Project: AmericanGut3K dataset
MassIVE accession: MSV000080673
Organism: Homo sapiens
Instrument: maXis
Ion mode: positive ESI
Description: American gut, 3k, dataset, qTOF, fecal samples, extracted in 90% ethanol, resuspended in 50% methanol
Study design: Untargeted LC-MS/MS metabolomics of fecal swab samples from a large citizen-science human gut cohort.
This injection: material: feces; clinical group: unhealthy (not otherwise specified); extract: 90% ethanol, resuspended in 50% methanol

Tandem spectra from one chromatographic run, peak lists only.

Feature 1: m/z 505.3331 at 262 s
over 70%: 505.3377. up to 10%: 145.0995, 125.0956, 485.2243, 331.1502, 104.1080, 133.0864, 438.4330, 85.0664, 199.1294, 273.2196, 124.0811, 329.2046, 289.1335, 385.2890, 496.1992, 333.1557, 389.2548, 355.2735, 362.1251, 475.1541, 170.0925, 252.1927, 292.1125, 357.1816, 210.0667, 146.9845, 255.1471, 349.1923, 485.1748, 489.2901, 255.0939, 276.1268, 318.1113, 446.3215, 213.1276.

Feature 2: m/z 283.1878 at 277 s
over 70%: 283.1870. up to 10%: 83.0846, 106.0809, 237.0958, 194.0562, 169.0271, 209.1532, 220.0829, 271.1453, 236.2471, 250.8982, 220.1664, 231.1769, 108.9639, 118.0715, 161.1356, 267.8538, 81.0676, 121.1017, 280.0192.

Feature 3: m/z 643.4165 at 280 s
over 70%: 283.1886. 10 to 30%: 284.1880, 383.2181. up to 10%: 385.1441, 163.0296, 110.1288, 361.2431, 384.2173, 416.0733, 169.0880, 321.1850, 386.2453, 641.3571, 163.0889, 279.2185, 473.2433, 485.0115, 594.3778, 183.1154, 183.1820, 218.1117, 225.1267, 263.2310, 532.2779, 132.0883, 301.1478, 627.2330, 261.2154.

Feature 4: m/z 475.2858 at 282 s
over 70%: 475.2892. up to 10%: 193.0514, 400.1336, 311.1658, 429.2804, 237.0714, 414.2979, 305.1622, 209.1176, 267.1335, 338.0677, 473.3486, 394.2131, 467.2899, 202.0347, 208.0706, 400.1879, 405.3700, 114.0529, 317.1623, 224.0847, 321.1373, 145.0929, 207.0642, 232.0826, 317.1263, 287.1937, 233.0746, 314.0735, 343.1680, 385.3086, 181.1241, 310.1151, 365.9167, 473.3014, 241.1806.

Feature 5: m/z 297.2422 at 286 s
over 70%: 257.0867, 107.0918, 279.2296. 30 to 70%: 110.1058, 295.1843, 123.1168, 84.0808, 139.1097, 170.0672, 172.1354, 233.1850, 244.2135, 115.0723, 161.0176, 295.1531, 86.1055, 118.0725, 172.1185, 175.1452, 259.1201, 88.0484, 173.1398, 187.0615.

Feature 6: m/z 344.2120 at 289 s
over 70%: 344.2140. 10 to 30%: 327.1983, 135.1142, 99.0420. up to 10%: 147.0570, 342.2037, 170.8051, 218.7904, 280.0887, 327.2440, 286.1732, 342.2953, 109.0640, 216.0917, 252.2318, 299.2181, 310.1696, 121.1040, 146.0632, 183.0661, 187.1068, 211.1282, 286.2003, 329.1057, 133.0781, 266.1964, 160.0680, 196.0840, 284.2053, 206.0670, 268.0062, 310.2332, 213.0054, 285.1810, 279.8625, 143.0833.

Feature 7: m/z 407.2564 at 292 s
over 70%: 241.1802. 30 to 70%: 255.1252, 278.1651. 10 to 30%: 269.1622, 391.2846, 297.1379, 273.1361, 237.1161, 225.1690, 279.1260, 373.2714, 247.1609, 139.0091, 235.1356, 242.1880, 355.2619. up to 10%: 181.1621, 254.1504, 315.1553, 253.1539, 141.1224, 256.1682, 272.1679, 148.1237, 225.1152, 226.1679, 327.2712, 219.1080, 309.2659, 269.2757, 338.2650, 171.1210, 271.1592, 182.1598, 250.2769, 207.1046.

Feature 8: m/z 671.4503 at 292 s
over 70%: 281.1721, 413.2654. 10 to 30%: 414.2699, 282.1761. up to 10%: 263.1613.

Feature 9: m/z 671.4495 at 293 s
over 70%: 281.1726, 413.2668. 10 to 30%: 414.2690, 282.1760.

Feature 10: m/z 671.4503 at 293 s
over 70%: 281.1720, 413.2658. 10 to 30%: 414.2697, 282.1749. up to 10%: 263.1606.

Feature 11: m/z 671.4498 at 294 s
over 70%: 281.1723, 413.2658. 10 to 30%: 414.2693, 282.1762. up to 10%: 263.1599.

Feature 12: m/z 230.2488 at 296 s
over 70%: 230.2500. 10 to 30%: 212.2375. up to 10%: 127.1098, 183.1817, 192.1376, 196.0308, 194.2386, 192.9267.

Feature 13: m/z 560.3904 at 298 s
over 70%: 171.1378. 30 to 70%: 558.3846. 10 to 30%: 541.3576. up to 10%: 172.1416, 542.3604, 89.0593.

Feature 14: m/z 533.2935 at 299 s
over 70%: 533.2951. 10 to 30%: 531.2840. up to 10%: 531.3792, 180.0441, 467.4808, 481.2169, 210.1228, 181.0981, 531.0201, 171.1413, 517.1644, 81.0675, 404.2237, 445.2393, 453.3394, 260.0652, 487.3376, 173.1458, 284.7654, 165.1082, 189.0486, 203.1792, 155.0846, 243.1285, 349.2349, 408.1871, 476.9392, 284.2595, 395.2306, 475.2811, 375.1624, 407.1852, 387.2404, 429.1209, 474.0275, 530.2466.

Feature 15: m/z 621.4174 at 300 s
over 70%: 621.4160, 540.0058. 30 to 70%: 558.0164, 477.9899. 10 to 30%: 289.9426, 393.9722, 331.9493, 267.9404, 245.9372, 413.9767, 269.9362, 475.9960, 351.9602, 247.9344, 619.3499, 290.9269, 227.9250, 274.9301, 243.9413, 287.9467, 212.9155, 246.9198, 415.9709, 455.9864, 349.9621, 204.9735, 265.9430, 225.9343, 186.9644. up to 10%: 311.9463, 411.9823, 291.9385, 329.9587, 541.0086, 229.9217, 309.9533.

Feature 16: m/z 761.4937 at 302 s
over 70%: 171.1375. 10 to 30%: 761.4829, 89.0601, 133.0832. up to 10%: 343.1370, 172.1392, 759.4200, 221.1400, 468.1325, 569.2477, 303.2212, 167.9750, 603.3024, 87.0438, 755.5563, 335.2240, 491.2411, 456.2300.

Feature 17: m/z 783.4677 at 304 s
over 70%: 783.4740. 10 to 30%: 391.2836, 373.2714, 355.2621, 309.2593. up to 10%: 171.1394, 374.2817, 779.5170, 392.2941, 172.1411, 89.0596, 215.1752, 762.4831, 310.2597, 621.3499, 355.1422, 133.0878, 395.2163, 241.1944, 177.1685, 261.1082, 780.5073, 337.2496, 395.2546, 392.2587, 188.1561, 761.3713, 781.5268, 398.2376, 781.3109, 261.1840, 199.1382, 235.2070, 435.2610, 233.1922, 352.2274.

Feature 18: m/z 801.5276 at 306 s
over 70%: 411.2510. 10 to 30%: 412.2546, 413.2634. up to 10%: 799.5125.

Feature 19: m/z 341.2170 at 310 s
over 70%: 243.1433, 197.1534. 30 to 70%: 289.1311, 271.1191, 253.1102, 341.2193, 245.1416. 10 to 30%: 234.1390, 179.1425, 161.1329, 95.0838, 252.1469, 198.1566, 290.1367, 209.1210, 321.1929, 244.1405, 307.1432, 227.1333, 330.2058, 215.1658. up to 10%: 154.0731, 225.1126, 162.1328, 133.0996, 81.0704, 321.6903, 228.1345, 119.0845, 120.0921, 137.1321, 207.1061, 123.0100, 215.9451, 138.1348, 255.1345.

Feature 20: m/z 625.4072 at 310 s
over 70%: 622.0291. 30 to 70%: 411.2500. 10 to 30%: 623.0314, 412.2542. up to 10%: 540.0067, 558.0168.

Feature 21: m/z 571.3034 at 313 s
over 70%: 357.1446. 10 to 30%: 358.1471, 569.3110. up to 10%: 359.1451, 144.0592, 91.0515, 133.0835, 271.0817, 259.1250, 271.1572, 253.2163, 494.2665.

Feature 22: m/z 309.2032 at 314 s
over 70%: 309.2014. 10 to 30%: 98.9855. up to 10%: 307.1610, 247.2047, 132.0518, 141.0583, 182.0243, 264.1356, 207.1186, 261.1180, 276.1389, 191.0707, 167.0345, 298.1002, 275.2001, 202.1038, 241.0889.

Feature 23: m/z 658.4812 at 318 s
over 70%: 117.0914. 30 to 70%: 175.1352. 10 to 30%: 233.1743, 185.1543, 658.4720, 85.1075, 535.2932. up to 10%: 371.2983, 233.1409, 369.1568, 383.2690, 343.1845, 250.1630, 388.1549, 309.1989, 166.0888, 173.0968, 399.2768, 655.4338, 279.2284, 371.2124, 536.3002, 655.3732, 118.0933, 349.2729, 402.2204, 574.9429, 643.0505, 214.1170, 407.2955, 367.2615, 642.6331, 179.0717, 291.1908, 362.1484, 101.0958.

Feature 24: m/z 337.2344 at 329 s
over 70%: 337.2367. 10 to 30%: 335.2241. up to 10%: 301.8340, 319.2323, 147.0668, 177.0933, 335.1710, 107.0770, 217.0452, 319.2994, 335.0986, 178.0775, 205.1935, 235.2365, 271.2058, 303.2420, 211.0433, 323.2839.

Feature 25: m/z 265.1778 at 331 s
over 70%: 265.1783. up to 10%: 124.1207, 124.0806, 98.9831, 221.1358, 245.2221.

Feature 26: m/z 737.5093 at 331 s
over 70%: 737.5064. up to 10%: 734.4692, 93.0722, 454.3020, 133.0857, 495.3623, 641.4113, 213.1105, 131.0673, 548.2454, 734.3386, 434.2738, 206.1086, 547.0958, 729.3167, 135.1133, 196.9455, 133.1031, 489.2712, 639.3868, 680.3507, 200.1501, 297.1872, 389.0051, 461.1615, 619.2653, 676.3136, 199.1286, 365.1560, 383.1435, 484.1519, 735.4778, 225.0892, 351.2637, 388.2462, 399.2145.

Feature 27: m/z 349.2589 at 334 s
over 70%: 199.1695. 10 to 30%: 200.1681, 151.1476. up to 10%: 95.0839, 211.1677, 271.1859.

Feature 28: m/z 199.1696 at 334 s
over 70%: 199.1713. up to 10%: 118.9539, 178.1089, 125.0945, 128.9487.

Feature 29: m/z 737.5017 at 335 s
over 70%: 737.5052. up to 10%: 735.4701, 735.4955, 261.1412, 83.0537, 733.5391, 265.0771, 153.0556, 734.5506, 665.7549, 722.4730, 681.3580, 359.2581, 639.3934, 697.3083, 733.4687, 408.3101, 708.9235, 247.2002, 451.2302, 497.3818, 593.3470, 615.4987, 493.1031, 596.1177, 604.9955, 734.4134, 248.1174, 299.2435, 493.2721, 497.3391, 555.2878, 600.8662, 674.3506, 428.3650, 679.2994.

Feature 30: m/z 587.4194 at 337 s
over 70%: 199.1694. 10 to 30%: 569.3901, 587.4201, 200.1723. up to 10%: 570.3951, 133.0866.

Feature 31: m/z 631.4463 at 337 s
over 70%: 199.1694. 10 to 30%: 631.4467, 200.1719, 613.4175. up to 10%: 89.0588, 133.0867.

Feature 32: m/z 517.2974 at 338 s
over 70%: 517.2999. 10 to 30%: 199.1695. up to 10%: 200.1731, 319.1327, 454.1645, 460.2961, 515.3657, 259.1996, 178.1303, 304.2446, 459.2947, 514.3766, 515.3360, 184.0768, 288.1683, 362.1497, 282.9731, 163.1452, 411.1257, 458.2078, 401.2296, 497.3214, 205.1863, 247.2061, 348.6970, 278.8857, 515.2819, 189.0412, 385.1754, 409.1784, 275.2015, 121.1000, 137.0951, 203.0055, 149.1332, 153.1236.

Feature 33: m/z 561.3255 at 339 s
over 70%: 561.3261. 10 to 30%: 201.1614. up to 10%: 559.3713, 503.3148, 504.3170, 407.1862, 438.7520, 559.3038, 145.1043, 501.2629, 558.3791, 133.0786, 202.1799, 319.2299, 372.9839, 221.1383, 369.1637, 399.7801, 476.1954, 199.1481, 209.0138, 241.1384, 500.2341, 385.0798, 261.1779, 279.2038, 340.3408, 190.1695, 289.1739, 386.0794, 541.9681, 148.0789, 389.1781, 399.2269, 503.2300, 150.0618.

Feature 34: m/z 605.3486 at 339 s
over 70%: 605.3531. up to 10%: 547.3414, 603.4037, 602.3983, 429.1149, 207.0606, 399.1058, 548.3484, 175.1507, 201.1715, 237.0741, 601.3627, 179.0362, 188.1558, 602.3315, 603.4429, 193.0580, 451.2352, 176.9975, 195.1395, 259.2003, 396.1917, 556.8599, 591.1497, 133.0850, 331.2578, 177.0554, 190.9738, 310.2030, 331.1745, 391.1693, 545.1979, 362.1781, 147.0903, 273.1717, 295.2280.

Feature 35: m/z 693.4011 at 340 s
over 70%: 693.4060. 10 to 30%: 371.1663, 552.5366. up to 10%: 691.4557, 349.1877, 522.7594, 635.4048, 227.1900, 690.3799, 512.2434, 199.1708, 519.7692, 374.2275, 243.1314, 177.1335, 118.0769, 634.8922, 357.1653, 685.3568, 484.7779, 436.2540, 372.1688, 484.3039, 521.2694, 258.0890, 269.1561, 350.1814, 373.3145, 457.2566, 687.6620, 601.8690, 419.0639, 636.3448, 637.2743, 200.1709, 349.1569.

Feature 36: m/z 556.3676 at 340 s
over 70%: 199.1720, 556.3635. 30 to 70%: 87.0448. 10 to 30%: 200.1746, 133.0986, 170.1346, 510.3494, 227.2035. up to 10%: 257.1927, 513.3273, 253.1313, 275.2098, 122.1062, 139.1015, 161.1183, 501.3311, 509.8360, 553.0533, 233.1538, 89.0589, 298.1673, 217.1035, 257.2285, 259.1984, 295.1736, 501.8296, 553.3689, 554.3662, 373.2354, 493.3446, 513.2349, 177.1073, 188.9164, 231.0888, 261.1234, 478.3167.

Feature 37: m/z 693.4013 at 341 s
over 70%: 693.4080. 10 to 30%: 371.1614, 691.4655. up to 10%: 601.4680, 349.1812, 580.9855, 635.3954, 142.0765, 136.0437, 592.7504, 495.2329, 401.1620, 566.7174, 443.3483, 600.4532, 233.0708, 340.2343, 583.4246, 155.1117, 463.2360, 510.3029, 201.1139, 207.1031, 575.3085, 281.0841, 386.2257, 538.3458, 331.1810, 89.0604, 256.0984, 429.1864, 194.0273, 326.2708, 328.1656, 350.1951, 589.1781.

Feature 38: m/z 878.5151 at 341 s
over 70%: 781.5245. 30 to 70%: 782.5306. 10 to 30%: 783.5272. up to 10%: 89.0612, 778.5927, 777.5782, 171.0244, 784.5497, 335.2104.

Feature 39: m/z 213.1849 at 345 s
over 70%: 213.1859. 10 to 30%: 109.1008, 195.1742. up to 10%: 113.0980, 94.0739, 95.0879, 111.1147, 111.0665, 196.1797, 81.0676.

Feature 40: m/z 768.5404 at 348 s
over 70%: 454.2933. 30 to 70%: 313.2742. 10 to 30%: 455.2963, 314.2770, 282.2787. up to 10%: 436.2797.
